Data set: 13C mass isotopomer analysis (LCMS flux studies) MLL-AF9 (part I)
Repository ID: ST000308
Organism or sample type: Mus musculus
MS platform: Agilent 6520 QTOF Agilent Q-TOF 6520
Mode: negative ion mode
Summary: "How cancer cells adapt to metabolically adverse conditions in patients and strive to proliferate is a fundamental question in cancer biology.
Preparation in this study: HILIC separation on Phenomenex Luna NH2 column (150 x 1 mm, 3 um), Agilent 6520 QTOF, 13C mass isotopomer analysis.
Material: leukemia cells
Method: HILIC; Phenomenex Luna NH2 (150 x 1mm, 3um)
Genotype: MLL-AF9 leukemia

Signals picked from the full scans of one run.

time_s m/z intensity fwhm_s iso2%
994 286.911 1.9e3 21 -
994 115.075 1.5e3 68 -
995 360.140 4.1e3 11 -
995 136.932 2.0e3 14 -
995 405.152 1.6e3 35 -
995 318.091 1.4e3 13 -
996 275.088 4.9e3 9 -
996 286.910 2.3e3 19 -
996 346.121 2.0e3 6 -
996 192.956 1.6e3 24 -
997 243.060 1.4e3 10 -
998 113.035 1.7e3 7 -
998 132.029 1.6e3 12 -
999 119.035 2.1e3 11 -
999 195.809 1.6e3 37 -
1000 233.923 1.5e3 32 -
1000 313.905 1.4e3 25 -
1000 214.914 1.3e3 7 -
1001 317.097 3.0e3 12 -
1001 346.060 1.6e3 14 -
1002 405.157 1.4e3 23 30
1002 195.807 1.3e3 6 -
1004 440.026 3.6e3 9 -
1005 420.006 1.7e3 8 -
1005 435.976 1.4e3 11 -
1006 771.282 3.7e3 10 -
1006 205.034 2.1e3 25 -
1006 283.262 1.9e3 100 -
1006 384.032 1.2e3 10 -
1007 214.911 1.5e3 11 -
1007 304.071 1.4e3 6 -
1007 235.179 1.4e3 19 -
1007 488.274 1.2e3 16 -
1009 520.109 1.4e3 14 -
1009 246.061 1.3e3 9 -
1010 311.912 1.2e3 19 -
1010 445.220 1.2e3 16 -
1011 515.277 1.8e3 24 -
1012 262.056 1.9e3 6 -
1012 261.060 1.6e3 6 -
1012 313.910 1.3e3 12 -
1012 319.079 1.2e3 11 -
1015 410.085 2.4e3 12 -
1015 154.996 1.8e3 13 -
1016 147.028 3.5e3 10 -
1016 85.029 3.1e3 7 -
1016 489.272 1.7e3 36 -
1016 371.971 1.5e3 10 -
1016 424.100 1.2e3 58 -
1017 192.958 1.9e3 14 -
1018 425.091 2.7e3 10 -
1018 369.020 1.5e3 8 -
1018 371.975 1.4e3 13 -
1019 425.017 2.3e3 12 -
1019 87.009 2.1e3 10 -
1019 405.000 1.2e3 10 -
1020 420.967 1.2e3 8 -
1020 353.007 1.2e3 8 -
1023 230.011 1.5e3 6 -
1023 305.081 1.2e3 13 -
1024 170.045 4.1e3 9 -
1024 273.152 1.5e3 8 -
1024 250.026 1.3e3 10 -
1024 128.035 1.3e3 33 -
1025 160.043 2.9e3 8 -
1025 685.200 1.6e3 12 -
1026 196.902 1.4e3 27 -
1027 324.022 1.8e3 10 -
1027 390.126 1.2e3 10 -
1027 502.257 1.2e3 20 -
1028 636.245 2.4e3 147 -
1029 519.264 1.4e3 84 -
1029 189.039 1.3e3 15 -
1030 422.092 3.3e3 12 -
1030 197.807 2.1e3 91 -
1030 131.034 2.0e3 11 -
1030 327.029 1.7e3 13 -
1030 444.234 1.6e3 11 -
1031 234.920 1.5e3 36 -
1031 176.033 1.4e3 6 -
1031 285.099 1.2e3 39 -
1032 443.131 3.8e3 65 -
1032 271.156 2.2e3 233 -
1032 423.094 2.2e3 83 -
1032 521.113 1.6e3 49 -
1033 198.951 1.6e3 66 -
1033 289.093 1.4e3 16 -
1033 177.025 1.4e3 39 -
1033 519.270 1.3e3 19 -
1033 333.103 1.2e3 19 -
1033 417.182 1.2e3 63 -
1034 210.981 1.5e3 10 -
1034 141.015 1.4e3 26 -
1034 982.863 1.4e3 9 -
1034 275.933 1.3e3 36 -
1034 405.157 1.2e3 45 -
1035 274.051 2.8e3 32 -
1035 621.035 2.0e3 10 -
1035 329.090 2.0e3 21 -
1035 147.025 1.6e3 5 -
1035 514.289 1.3e3 45 -
1036 325.031 3.9e3 148 -
1037 388.130 3.1e3 88 -
1037 173.004 2.0e3 10 -
1037 488.271 1.7e3 11 -
1037 389.122 1.5e3 22 -
1037 422.103 1.5e3 14 -
1037 444.133 1.3e3 30 -
1038 235.179 1.6e3 82 -
1038 444.231 1.3e3 7 -
1038 983.049 1.2e3 15 -
1039 271.998 1.8e3 8 -
1039 275.936 1.5e3 22 -
1039 288.068 1.3e3 22 -
1039 195.810 1.2e3 25 -
1040 471.254 1.5e3 37 -
1041 345.089 4.1e3 249 -
1041 620.019 2.6e3 8 -
1041 272.092 1.2e3 7 -
1042 502.249 1.5e3 18 -
1042 635.348 1.2e3 43 -
1044 431.175 1.7e3 57 -
1044 304.063 1.5e3 42 -
1045 307.078 2.3e3 45 -
1045 635.251 1.8e3 37 -
1046 618.238 2.3e3 7 -
1046 389.127 1.6e3 4 -
1046 235.183 1.3e3 11 -
1047 255.230 2.6e3 25 -
1047 119.034 2.3e3 39 -
1047 871.403 2.0e3 9 24
1047 997.012 1.3e3 18 -
1047 195.811 1.3e3 10 -
1047 315.114 1.2e3 19 -
1048 415.175 1.6e3 78 -
1048 390.129 1.5e3 49 -
1049 311.910 2.0e3 62 -
1049 289.095 1.6e3 20 -
1049 460.228 1.5e3 78 -
1049 435.199 1.3e3 7 -
1049 263.004 1.3e3 74 -
1050 470.255 4.3e3 228 -
1050 487.280 3.9e3 98 -
1050 210.931 2.5e3 43 -
1050 129.019 1.9e3 11 -
1050 173.003 1.9e3 10 -
1050 261.056 1.8e3 50 -
1050 210.965 1.2e3 9 -
1051 152.985 4.3e3 7 -
1051 458.220 1.6e3 96 -
1052 255.233 2.7e3 8 -
1052 488.265 1.8e3 17 -
1052 333.107 1.3e3 27 -
1053 184.983 2.7e3 9 -
1054 141.017 1.4e3 29 -
1055 327.030 2.0e3 9 -
1055 422.106 1.6e3 51 -
1055 360.142 1.2e3 57 -
1056 314.903 3.2e3 7 -
1056 527.276 1.4e3 67 -
1056 474.228 1.3e3 34 -
1056 399.048 1.2e3 19 -
1057 479.298 1.7e3 9 -
1057 248.043 1.6e3 58 -
1058 274.051 3.0e3 129 -
1058 401.195 1.2e3 82 -
1059 330.081 2.1e3 43 -
1059 372.136 1.4e3 17 -
1059 444.131 1.4e3 22 -
1060 502.254 1.7e3 88 -
1060 401.023 1.2e3 11 -
1061 444.233 1.9e3 17 -
1062 174.948 2.7e3 12 -
1062 517.268 2.0e3 75 -
1062 198.956 2.0e3 12 -
1062 304.061 1.4e3 35 -
1062 434.894 1.3e3 18 -
1062 504.269 1.2e3 52 -
1063 331.103 3.2e3 82 -
1063 315.111 1.3e3 27 -
1063 276.046 1.3e3 30 -
1064 249.032 4.4e3 15 -
1064 78.958 1.2e3 7 -
1065 246.968 1.2e3 8 -
1066 635.247 1.7e3 27 -
1066 246.964 1.6e3 10 -
1067 474.234 1.5e3 9 -
1067 502.258 1.4e3 8 -
1067 372.131 1.2e3 15 -
1068 440.128 3.5e3 8 -
1068 347.087 2.2e3 30 -
1068 313.907 2.1e3 65 -
1068 333.103 1.3e3 20 -
1069 330.077 1.8e3 10 -
1069 277.930 1.2e3 82 -
1070 358.155 1.8e3 63 -
1070 289.093 1.3e3 7 -
1071 255.231 2.4e3 98 -
1071 472.246 2.4e3 80 -
1072 719.305 1.7e3 7 -
1072 261.053 1.3e3 13 -
1072 275.933 1.2e3 12 -
1073 210.931 2.8e3 18 -
1073 719.052 2.1e3 11 -
1073 488.270 1.8e3 21 -
1073 460.231 1.3e3 9 -
1076 440.948 2.7e3 7 -
1076 424.973 1.3e3 10 -
1077 476.922 1.4e3 13 -
1077 286.909 1.3e3 31 -
1079 483.979 4.6e3 10 43
1079 346.058 3.9e3 8 -
1079 521.934 2.0e3 10 -
1079 408.009 1.7e3 11 -
1079 537.910 1.6e3 11 -
1080 853.051 2.1e3 7 -
1081 448.002 4.7e3 12 -
1081 158.925 2.5e3 11 -
1081 523.942 1.4e3 7 -
1083 327.028 1.6e3 10 -
1083 830.357 1.5e3 13 -
1085 330.081 1.6e3 75 -
1088 443.130 1.9e3 48 -
1089 372.133 1.4e3 44 -
1090 174.951 2.0e3 20 -
1090 471.259 1.2e3 14 -
1091 198.953 1.6e3 66 -
1092 198.950 1.6e3 16 -
1093 519.268 1.5e3 105 -
1093 531.282 1.5e3 110 -
1093 664.325 1.2e3 57 -
1094 471.255 1.7e3 58 -
1094 333.107 1.4e3 11 -
1095 331.102 2.8e3 36 -
1096 489.273 2.7e3 128 -
1096 307.078 1.8e3 43 -
1096 443.136 1.7e3 11 -
1096 196.903 1.7e3 84 -
1096 422.108 1.3e3 16 -
1097 317.096 1.8e3 71 -
1097 499.277 1.3e3 53 -
1098 390.129 1.7e3 48 -
1099 210.932 2.9e3 19 -
1099 329.092 2.5e3 190 -
1099 327.033 1.5e3 34 -
1099 294.991 1.3e3 5 -
1100 249.036 4.0e3 22 -
1100 529.288 2.9e3 101 -
1100 515.282 2.8e3 236 -
1100 311.911 1.8e3 30 -
1100 434.893 1.7e3 42 -
1100 195.032 1.6e3 39 -
1100 283.265 1.5e3 10 -
1100 360.145 1.3e3 20 -
1100 304.065 1.3e3 11 -
1101 446.232 1.4e3 16 -
1101 445.227 1.3e3 35 -
1102 486.248 2.1e3 234 -
1102 499.276 1.3e3 34 -
1102 417.185 1.2e3 64 -
1103 162.838 2.1e3 191 -
1103 294.993 1.5e3 14 -
1103 248.042 1.4e3 9 -
1103 527.273 1.3e3 10 -
1103 318.885 1.2e3 11 -
1104 501.264 2.4e3 249 -
1106 329.089 2.0e3 8 -
1106 473.248 1.5e3 22 -
1107 472.248 2.7e3 43 -
1107 505.269 1.2e3 89 -
1108 261.057 1.6e3 50 -
1109 347.091 1.9e3 29 -
1109 276.048 1.2e3 37 -
1110 174.953 1.8e3 8 -
1111 249.034 4.4e3 27 -
1111 115.076 1.4e3 45 -
1111 431.177 1.3e3 75 -
1112 136.935 2.5e3 71 -
1112 517.269 1.7e3 45 -
1112 488.270 1.6e3 30 -
1112 235.182 1.2e3 26 -
1113 173.957 1.7e3 159 -
1113 415.176 1.4e3 38 -
1113 474.230 1.3e3 51 -
1114 210.934 2.3e3 11 -
1114 288.067 1.5e3 130 -
1115 368.999 1.8e3 11 -
1116 248.045 1.5e3 10 -
1116 808.115 1.3e3 11 -
1117 389.127 1.6e3 16 -
1117 195.809 1.5e3 90 -
1118 522.033 1.9e3 11 -
1118 389.121 1.7e3 54 -
1118 422.106 1.4e3 17 -
1119 484.046 1.4e3 11 -
1119 458.219 1.3e3 16 -
1119 346.073 1.3e3 17 -
1120 230.528 4.4e3 12 -
1120 500.020 3.5e3 10 16
1120 208.534 1.6e3 10 -
1120 234.920 1.3e3 9 -
1121 481.976 5.0e3 10 -
1121 327.030 1.5e3 18 -
1121 289.096 1.5e3 9 -
1121 531.289 1.3e3 19 -
1122 376.943 3.3e3 10 -
1122 360.968 2.0e3 11 -
1122 527.276 1.4e3 120 -
1122 276.048 1.3e3 13 -
1123 197.806 1.7e3 19 -
1123 360.143 1.3e3 32 -
1125 307.081 1.2e3 12 -
1127 233.924 1.2e3 90 -
1130 565.932 1.8e3 13 -
1130 174.988 1.3e3 48 -
1131 617.869 3.3e3 12 59
1131 601.896 1.8e3 12 -
1131 652.045 1.6e3 10 -
1131 563.934 1.6e3 12 -
1132 148.862 2.3e3 32 -
1132 158.925 2.1e3 13 -
1133 408.011 1.6e3 10 -
1134 520.915 2.8e3 14 -
1134 192.958 2.8e3 25 -
1134 276.051 1.3e3 12 -
1135 402.995 1.9e3 13 -
1135 248.042 1.6e3 87 -
1135 304.063 1.3e3 34 -
1137 210.932 2.5e3 29 -
1140 766.105 2.4e3 21 -
1140 502.252 1.4e3 13 -
1141 331.105 2.4e3 12 -
1143 331.103 2.6e3 46 -
1143 162.836 2.0e3 10 -
1143 261.056 1.7e3 143 -
1143 347.090 1.7e3 121 -
1143 195.030 1.6e3 45 -
1143 531.281 1.3e3 20 -
1143 128.034 1.2e3 37 -
1144 358.155 1.9e3 103 -
1144 214.912 1.9e3 137 -
1144 474.230 1.4e3 23 -
1144 390.129 1.3e3 45 -
1145 636.243 2.3e3 14 -
1145 338.991 1.8e3 23 -
1145 471.256 1.5e3 108 -
1145 401.196 1.4e3 73 -
1146 422.106 1.6e3 39 -
1146 288.064 1.2e3 11 -
1146 372.131 1.2e3 23 -
1147 249.036 3.9e3 120 -
1147 423.094 1.8e3 160 -
1147 371.538 1.3e3 9 -
1147 782.035 1.2e3 9 -
1148 744.084 4.6e3 9 -
1148 415.176 1.3e3 67 -
1148 177.023 1.2e3 18 -
1149 415.171 1.2e3 6 -
1149 371.533 1.2e3 10 -
1151 472.248 2.1e3 110 -
1152 489.274 2.6e3 93 -
1152 446.228 1.3e3 80 -
1152 372.138 1.3e3 9 -
1152 235.182 1.2e3 5 -
1152 289.094 1.2e3 11 -
1153 487.280 4.2e3 204 -
1153 327.031 1.2e3 9 -
1154 388.130 2.5e3 148 -
1154 618.233 2.5e3 66 -
1154 444.238 2.1e3 212 -
1154 196.904 1.6e3 21 -
1154 143.106 1.5e3 68 -
1154 531.287 1.4e3 16 -
1154 661.369 1.2e3 166 -
1155 513.294 3.1e3 213 -
1155 307.078 1.5e3 117 -
1155 195.034 1.4e3 6 -
1155 234.924 1.4e3 35 -
1156 503.272 3.0e3 298 -
1156 294.993 1.3e3 18 -
1157 162.837 2.1e3 69 -
1157 261.060 1.4e3 8 -
1158 664.323 1.2e3 28 -
1159 271.158 1.9e3 10 -
1159 174.986 1.2e3 18 -
1161 175.042 4.4e3 187 -
1161 426.022 2.5e3 14 -
1161 517.269 1.6e3 65 -
1162 502.258 1.3e3 39 -
1163 255.231 2.1e3 168 -
1164 374.143 1.3e3 27 -
1164 289.092 1.2e3 9 -
1165 210.931 2.9e3 37 -
1165 460.225 1.3e3 5 -
1166 317.100 1.4e3 15 -
1166 195.810 1.3e3 19 -
1167 488.272 1.9e3 62 -
1167 330.080 1.8e3 45 -
1167 283.263 1.7e3 80 -
1168 431.176 1.4e3 40 -
